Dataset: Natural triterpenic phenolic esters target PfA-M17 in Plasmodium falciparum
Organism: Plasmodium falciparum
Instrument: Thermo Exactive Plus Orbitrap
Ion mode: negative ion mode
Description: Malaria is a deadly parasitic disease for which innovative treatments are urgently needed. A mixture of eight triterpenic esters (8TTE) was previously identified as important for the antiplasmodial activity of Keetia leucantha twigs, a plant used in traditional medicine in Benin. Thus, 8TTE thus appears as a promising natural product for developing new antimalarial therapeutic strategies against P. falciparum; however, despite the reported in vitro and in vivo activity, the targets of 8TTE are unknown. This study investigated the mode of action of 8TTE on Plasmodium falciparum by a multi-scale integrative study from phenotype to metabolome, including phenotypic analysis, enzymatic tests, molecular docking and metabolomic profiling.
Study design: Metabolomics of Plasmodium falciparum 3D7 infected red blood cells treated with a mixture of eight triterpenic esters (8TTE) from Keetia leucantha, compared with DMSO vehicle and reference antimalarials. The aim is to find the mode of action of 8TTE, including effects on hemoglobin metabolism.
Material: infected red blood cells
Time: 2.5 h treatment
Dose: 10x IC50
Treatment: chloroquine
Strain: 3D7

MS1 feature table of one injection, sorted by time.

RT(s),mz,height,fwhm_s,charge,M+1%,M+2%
208,245.970,7.2e5,21,1,9,-
209,116.928,1.3e6,3,-,-,-
209,146.028,6.3e5,2,1,11,-
209,145.794,5.7e5,2,-,-,-
209,146.067,4.6e5,5,-,-,-
209,146.037,4.3e5,4,-,-,-
211,146.094,7.9e5,2,-,-,-
211,145.997,5.8e5,2,-,-,-
212,244.021,9.5e5,10,-,-,-
212,145.996,7.3e5,3,-,-,-
213,146.031,5.5e5,3,-,-,-
213,102.056,1.5e6,5,-,-,-
215,145.997,4.3e5,3,-,-,-
215,174.956,6.1e5,43,-,-,-
216,87.045,3.6e6,3,-,-,-
216,141.016,2.3e6,5,-,-,-
217,243.097,3.7e6,11,1,11,1
219,398.116,7.2e5,11,1,15,-
220,228.048,2.0e6,14,1,9,2
220,168.027,8.5e5,14,1,7,-
222,132.030,7.5e5,2,-,-,-
223,141.016,4.2e6,8,1,5,1
224,155.001,5.9e5,18,-,-,-
224,130.087,4.6e5,22,-,-,-
225,217.002,1.2e6,15,1,7,-
225,96.969,5.3e5,10,-,-,-
227,88.040,1.2e6,3,-,-,-
227,133.033,1.0e6,4,-,-,-
227,137.040,1.0e6,3,-,-,-
227,115.003,8.2e5,3,-,-,-
228,301.064,7.5e5,7,1,9,-
229,141.016,3.1e6,3,-,-,-
229,115.003,1.5e6,2,-,-,-
231,137.040,3.0e6,5,-,-,-
231,214.032,1.8e6,15,-,-,-
232,88.040,3.7e6,6,-,-,-
232,134.034,6.5e5,5,-,-,-
234,88.040,4.6e6,5,-,-,-
234,115.003,3.4e6,5,-,-,-
234,116.928,1.3e6,24,-,-,-
234,442.067,4.6e5,20,-,-,-
235,354.149,2.7e6,9,1,21,61
235,132.039,4.5e5,3,-,-,-
236,378.194,4.7e6,9,1,22,34
236,87.045,4.1e6,3,-,-,-
236,250.092,7.4e5,12,1,11,2
237,134.034,1.1e6,9,-,-,-
239,115.003,4.4e6,5,1,5,-
239,87.045,4.2e6,4,1,1,1
239,230.006,4.7e5,12,-,-,-
240,382.172,2.3e6,7,1,17,2
240,114.019,1.6e6,12,-,-,-
240,292.059,7.6e5,12,1,7,-
240,171.040,7.2e5,5,-,-,-
240,189.051,5.7e5,5,-,-,-
241,133.026,4.6e5,15,-,-,-
241,115.003,4.0e6,3,-,-,-
242,115.003,4.5e6,4,-,-,-
242,141.016,1.4e6,2,-,-,-
242,265.066,2.2e6,10,-,-,-
242,214.032,1.0e6,2,-,-,-
242,288.052,5.8e5,13,-,-,-
242,230.006,4.6e5,2,1,5,-
243,137.040,4.8e6,2,-,-,-
243,115.003,4.2e6,3,-,-,-
243,116.928,9.6e5,8,-,-,-
245,141.016,1.5e6,3,-,-,-
245,214.032,1.2e6,2,-,-,-
245,189.051,9.7e5,5,-,-,-
245,292.059,6.8e5,9,-,-,-
246,87.045,3.6e6,9,-,-,-
246,146.045,1.6e6,7,-,-,-
246,96.969,4.4e5,3,-,-,-
246,174.956,4.9e5,71,-,-,-
247,88.040,3.8e6,6,-,-,-
247,322.088,5.3e5,15,1,12,-
248,141.016,2.1e6,2,-,-,-
250,115.003,2.3e6,7,-,-,-
250,146.045,1.9e6,5,-,-,-
250,189.051,1.7e6,8,1,6,-
251,171.040,2.3e6,6,1,7,1
252,214.032,1.8e6,14,-,-,-
253,171.040,2.2e6,7,-,-,-
255,146.045,2.1e6,7,-,-,-
255,116.928,9.2e5,10,-,-,-
256,87.045,3.8e6,11,-,-,-
258,219.076,6.1e5,7,1,10,-
259,146.045,1.9e6,7,-,-,-
259,141.016,4.3e6,4,-,-,-
259,219.061,6.0e5,16,-,-,-
260,228.062,1.6e6,14,1,9,1
261,141.016,4.3e6,2,-,-,-
261,268.054,5.4e5,13,1,9,-
262,341.145,8.5e5,7,1,16,1
263,141.016,4.6e6,2,-,-,-
263,87.045,3.9e6,7,-,-,-
266,146.045,1.7e6,7,-,-,-
266,96.969,6.4e5,20,-,-,-
267,141.016,4.8e6,6,-,-,-
267,87.045,3.9e6,2,-,-,-
267,303.093,7.3e5,19,1,12,-
269,87.045,4.0e6,8,-,-,-
269,96.969,6.3e5,2,-,-,-
271,116.928,8.3e5,13,-,-,-
272,146.045,1.3e6,25,-,-,-
272,87.045,4.0e6,3,-,-,-
274,360.115,1.7e6,18,1,14,1
274,96.969,6.9e5,4,-,-,-
275,223.019,6.5e5,56,1,7,-
276,87.045,3.8e6,3,-,-,-
277,87.045,4.1e6,3,-,-,-
277,155.001,7.5e5,35,-,-,-
279,87.045,4.2e6,9,-,-,-
279,96.969,7.1e5,6,-,-,-
280,87.045,4.1e6,5,1,5,-
283,132.030,1.5e6,5,-,-,-
283,116.928,7.8e5,3,-,-,-
284,474.157,4.9e5,16,-,-,-
286,116.928,8.0e5,30,-,-,-
287,87.045,4.1e6,4,-,-,-
287,233.077,1.4e6,16,1,9,-
287,132.030,1.2e6,4,-,-,-
287,155.001,7.7e5,28,-,-,-
287,260.088,5.2e5,20,1,11,-
287,203.066,5.1e5,18,1,8,3
288,96.969,8.1e5,14,-,-,-
294,132.030,9.1e5,4,-,-,-
295,96.969,7.6e5,4,-,-,-
297,87.045,4.2e6,3,-,-,-
298,87.045,4.2e6,4,-,-,-
302,165.040,1.2e6,5,1,6,-
303,217.002,2.5e6,59,-,-,-
303,354.149,1.7e6,17,1,18,61
303,232.974,5.9e5,58,1,7,-
303,288.082,4.8e5,36,1,12,4
303,418.831,4.5e5,112,-,-,-
304,333.058,2.0e6,10,1,10,2
304,231.097,5.0e5,10,1,10,-
305,290.098,2.5e6,12,1,12,1
306,192.033,1.8e6,5,1,5,5
307,261.058,5.5e5,6,1,8,-
309,272.088,2.5e6,12,1,11,-
309,323.013,5.3e5,19,1,9,-
310,203.066,4.7e5,6,1,8,-
312,258.037,2.4e6,17,-,-,-
313,425.079,3.2e6,6,1,13,8
313,135.029,1.2e6,2,-,-,-
314,277.053,2.8e6,8,1,10,2
314,437.068,1.6e6,6,1,13,3
315,413.089,1.6e6,5,1,13,3
316,135.029,3.0e6,5,1,4,1
316,165.040,7.0e5,6,-,-,-
316,475.123,1.2e6,5,1,16,5
316,195.046,5.2e5,8,1,11,-
319,274.103,8.7e5,5,1,10,-
321,174.956,4.6e5,56,-,-,-
321,176.056,1.4e6,6,1,7,-
322,141.016,4.4e6,7,-,-,-
322,146.045,4.4e5,53,-,-,-
323,354.149,8.0e5,43,1,20,66
324,269.074,7.0e5,6,1,9,-
327,357.102,4.6e5,9,1,14,-
327,272.053,7.8e5,14,-,-,-
330,201.025,7.0e5,90,-,-,-
330,217.002,2.5e6,54,1,7,-
330,223.019,7.4e5,48,1,7,-
335,267.071,3.8e6,8,1,10,-
338,116.928,7.0e5,72,-,-,-
338,208.912,5.0e5,3,-,-,-
339,158.118,4.4e5,108,-,-,-
339,438.234,4.7e5,39,1,22,-
350,269.074,4.6e5,20,1,11,-
351,176.056,9.5e5,21,1,7,-
352,247.092,4.6e6,21,1,10,1
352,547.119,1.3e6,38,1,18,-
353,141.016,4.7e6,3,-,-,-
354,241.011,5.5e5,7,1,7,-
359,249.977,6.2e5,149,-,-,-
360,232.974,1.7e6,71,-,-,-
363,245.042,1.8e6,8,1,8,2
364,164.071,1.8e6,3,-,-,-
367,211.000,9.6e5,16,1,6,2
370,147.044,8.4e5,4,-,-,-
372,147.044,1.1e6,5,1,10,-
372,260.058,7.1e5,9,1,11,4
372,96.969,5.9e5,12,-,-,-
372,246.073,2.4e6,11,1,13,1
372,351.131,1.2e6,7,1,17,2
372,329.149,1.0e6,6,1,23,2
376,141.016,3.4e6,4,-,-,-
379,141.016,3.8e6,3,-,-,-
379,87.045,3.4e6,2,-,-,-
383,141.016,4.2e6,5,-,-,-
384,267.072,2.0e6,7,1,11,-
384,141.016,4.3e6,5,-,-,-
384,87.045,3.7e6,3,-,-,-
384,304.114,1.1e6,27,-,-,-
393,87.045,3.9e6,11,-,-,-
393,96.969,6.0e5,6,-,-,-
394,141.016,4.5e6,7,-,-,-
395,87.045,4.0e6,2,-,-,-
397,87.045,4.0e6,4,-,-,-
398,141.016,4.4e6,8,-,-,-
398,96.969,1.6e6,2,-,-,-
398,158.118,6.5e5,34,-,-,-
401,87.045,4.1e6,4,1,5,-
401,467.033,1.1e6,10,1,10,2
402,96.969,4.0e6,3,-,-,-
404,140.976,6.4e5,3,-,-,-
406,543.028,1.5e6,7,1,10,4
408,641.004,4.4e5,6,1,14,6
408,196.950,6.2e5,3,-,-,-
408,220.942,4.8e5,3,-,-,-
408,98.973,4.6e5,4,-,-,-
409,178.972,2.4e6,9,1,3,2
409,174.946,7.8e5,14,-,-,-
409,119.034,4.8e5,49,-,-,-
409,149.045,4.4e5,5,-,-,-
410,216.927,1.7e6,7,-,-,-
411,314.904,1.1e6,9,-,-,-
411,196.894,6.9e5,14,-,-,-
412,98.973,1.3e6,3,-,-,-
412,412.880,9.9e5,10,-,-,-
412,510.857,5.8e5,11,-,-,-
412,149.045,5.5e5,7,-,-,-
413,119.034,5.9e5,4,1,7,7
413,140.976,3.0e6,3,-,-,-
414,156.990,1.3e6,4,-,-,-
414,116.928,1.2e6,8,-,-,-
414,206.084,9.5e5,5,-,-,-
415,345.069,8.6e5,16,1,16,-
415,132.946,4.7e5,7,-,-,-
416,292.913,1.2e6,7,-,-,-
417,140.976,4.1e6,4,-,-,-
417,176.055,5.9e5,25,-,-,-
418,158.924,1.0e6,6,-,-,-
419,231.097,1.6e6,7,1,10,-
419,139.979,1.0e6,11,-,-,-
419,194.971,6.6e5,9,-,-,-
419,402.090,4.6e5,15,-,-,-
420,194.965,1.3e6,5,-,-,-
420,96.966,2.6e6,7,-,-,-
420,292.915,1.7e6,4,-,-,-
422,292.913,2.2e6,10,-,-,-
422,194.870,1.4e6,7,-,-,-
422,292.783,5.0e5,10,-,-,-
423,194.939,2.0e6,10,-,-,-
423,158.924,2.0e6,6,-,-,-
424,684.828,2.1e6,25,-,-,-
424,392.903,2.0e6,26,-,-,-
424,782.804,5.6e5,12,-,-,-
425,194.558,9.4e5,8,-,-,-
425,245.042,7.9e5,20,-,-,-
425,391.903,4.8e5,20,-,-,-
425,195.335,4.6e5,7,-,-,-
426,178.939,2.9e6,8,-,-,-
426,537.736,7.6e5,18,-,-,-
426,390.912,4.8e5,23,-,-,-
426,496.861,6.3e5,16,-,-,-
427,292.915,2.5e6,6,-,-,-
427,139.979,1.5e6,18,-,-,-
427,292.936,5.2e5,14,-,-,-
427,195.242,4.7e5,7,-,-,-
427,195.332,4.4e5,13,-,-,-
428,490.879,7.2e5,26,-,-,-
428,158.924,2.1e6,9,-,-,-
428,195.020,1.8e6,3,-,-,-
428,293.059,6.1e5,4,-,-,-
429,292.929,2.6e6,16,-,-,-
429,122.965,1.6e6,24,-,-,-
429,194.926,1.5e6,7,-,-,-
429,292.886,5.0e5,12,-,-,-
429,390.886,4.3e5,22,-,-,-
430,194.938,1.3e6,13,-,-,-
430,194.972,7.2e5,13,-,-,-
430,177.939,6.2e5,14,-,-,-
430,293.061,4.6e5,5,-,-,-
430,211.000,4.6e5,14,-,-,-
432,195.021,1.3e6,9,-,-,-
432,194.919,5.9e5,13,-,-,-
432,292.785,5.6e5,6,-,-,-
432,194.928,9.6e5,15,-,-,-
433,398.884,5.2e5,9,-,-,-
433,194.975,4.4e5,6,-,-,-
433,292.913,1.7e6,7,-,-,-
433,194.965,1.2e6,7,-,-,-
433,300.907,5.6e5,23,-,-,-
434,158.925,1.4e6,7,-,-,-
434,121.969,4.5e5,26,-,-,-
437,194.965,1.2e6,3,-,-,-
437,292.958,4.9e5,3,-,-,-
438,139.979,1.4e6,2,-,-,-
438,220.942,1.4e6,25,-,-,-
438,194.871,5.1e5,4,-,-,-
439,177.039,9.2e5,5,-,-,-
440,122.965,1.4e6,5,-,-,-
440,139.979,1.1e6,2,-,-,-
440,178.972,1.1e6,5,-,-,-
440,412.880,1.0e6,11,-,-,-
441,510.857,4.9e5,11,-,-,-
441,204.123,7.6e5,5,1,11,-
441,216.927,7.4e5,6,-,-,-
442,552.951,2.0e6,5,1,7,4
442,139.979,1.0e6,6,-,-,-
442,116.928,7.8e5,6,-,-,-
442,650.927,7.8e5,5,1,7,7
442,153.103,4.5e5,6,1,8,-
443,519.050,2.0e6,4,1,14,4
443,141.016,2.0e6,5,-,-,-
443,617.026,4.4e5,5,1,13,-
444,89.024,7.0e5,12,-,-,-
444,314.904,9.1e5,8,-,-,-
444,150.055,5.8e5,2,-,-,-
444,288.217,5.4e5,5,1,20,-
445,141.016,2.6e6,2,-,-,-
445,429.056,1.6e6,4,1,12,3
445,216.927,1.1e6,8,-,-,-
445,304.229,8.0e5,4,1,17,-
445,217.002,6.3e5,5,1,7,-
446,193.034,2.3e6,16,-,-,-
446,110.975,1.1e6,7,-,-,-
446,208.952,9.7e5,6,-,-,-
446,372.080,5.8e5,6,1,11,-
447,272.185,4.5e5,6,1,13,-
448,280.238,2.8e6,4,1,16,-
448,345.274,9.7e5,4,1,20,-
448,344.243,8.0e5,3,1,16,-
448,273.217,7.3e5,3,1,17,-
448,219.086,6.9e5,4,1,8,-
448,218.102,6.5e5,3,-,-,-
448,172.133,6.3e5,5,1,9,-
448,275.196,5.9e5,3,1,13,-
448,202.144,5.6e5,6,1,12,-
448,203.092,5.1e5,4,1,9,-
448,221.102,5.0e5,5,-,-,-
448,158.118,4.8e5,10,-,-,-
448,332.243,4.4e5,3,1,17,-
448,226.144,4.3e5,25,-,-,-
448,178.972,2.8e6,8,1,2,-
448,132.946,2.6e6,2,-,-,-
448,89.024,1.5e6,4,1,4,-
448,320.198,1.4e6,3,1,19,30
448,103.040,1.4e6,4,1,5,-
448,245.113,9.0e5,3,1,9,-
448,236.076,7.6e5,9,1,8,-
448,155.001,6.5e5,7,-,-,-
448,321.194,6.2e5,3,-,-,-
448,101.024,5.3e5,4,-,-,-
449,274.103,2.8e6,6,1,11,-
449,321.230,2.2e6,3,1,17,34
449,316.215,1.8e6,3,1,16,32
449,119.034,1.5e6,11,1,5,-
449,211.073,1.1e6,4,1,9,33
449,308.198,1.0e6,3,1,16,67
449,322.169,9.8e5,2,1,18,60
449,174.956,6.6e5,12,-,-,-
449,248.141,5.9e5,3,1,11,32
449,266.152,5.9e5,3,1,9,29
449,197.058,5.7e5,4,-,-,-
449,195.042,5.5e5,5,1,7,30
449,194.058,5.4e5,4,-,-,-
449,423.028,4.8e5,4,1,13,-
449,177.040,3.9e6,10,1,6,1
449,250.157,2.6e6,3,1,12,33
449,284.154,1.8e6,3,1,13,64
449,154.927,1.5e6,6,-,-,-
449,249.173,1.5e6,4,1,13,32
449,286.133,1.4e6,3,1,13,70
449,270.138,9.2e5,3,1,13,65
449,156.924,4.7e5,7,-,-,-
449,264.172,4.7e5,4,1,23,-
450,304.114,4.0e6,5,1,13,1
450,216.092,1.5e6,4,1,9,71
450,214.112,1.3e6,3,1,10,67
450,402.090,5.4e5,6,1,13,-
450,116.972,4.8e5,5,-,-,-
451,289.032,4.3e6,5,1,8,2
451,134.943,1.8e6,4,-,-,-
451,134.894,1.2e6,4,-,-,-
451,387.008,9.0e5,5,1,7,3
451,204.091,9.1e5,17,-,-,-
452,197.807,3.4e6,5,1,2,47
452,195.810,2.6e6,5,1,3,1
452,92.928,6.2e5,5,-,-,-
452,94.925,4.3e5,23,-,-,-
453,229.011,3.6e6,5,1,6,2
453,325.114,1.1e6,5,1,13,-
453,326.987,5.7e5,5,-,-,-
454,87.045,3.4e6,2,-,-,-
454,272.087,7.0e5,5,1,11,-
455,326.063,7.3e5,5,1,12,35
455,87.045,3.9e6,6,-,-,-
455,171.005,9.7e5,2,-,-,-
458,96.969,3.6e6,3,-,-,-
458,268.982,9.8e5,5,1,3,2
459,206.982,8.8e5,5,1,4,29
459,172.009,8.2e5,5,-,-,-
459,343.018,8.1e5,4,1,6,3
459,199.804,5.6e5,4,-,-,-
461,147.048,4.3e5,5,1,15,-
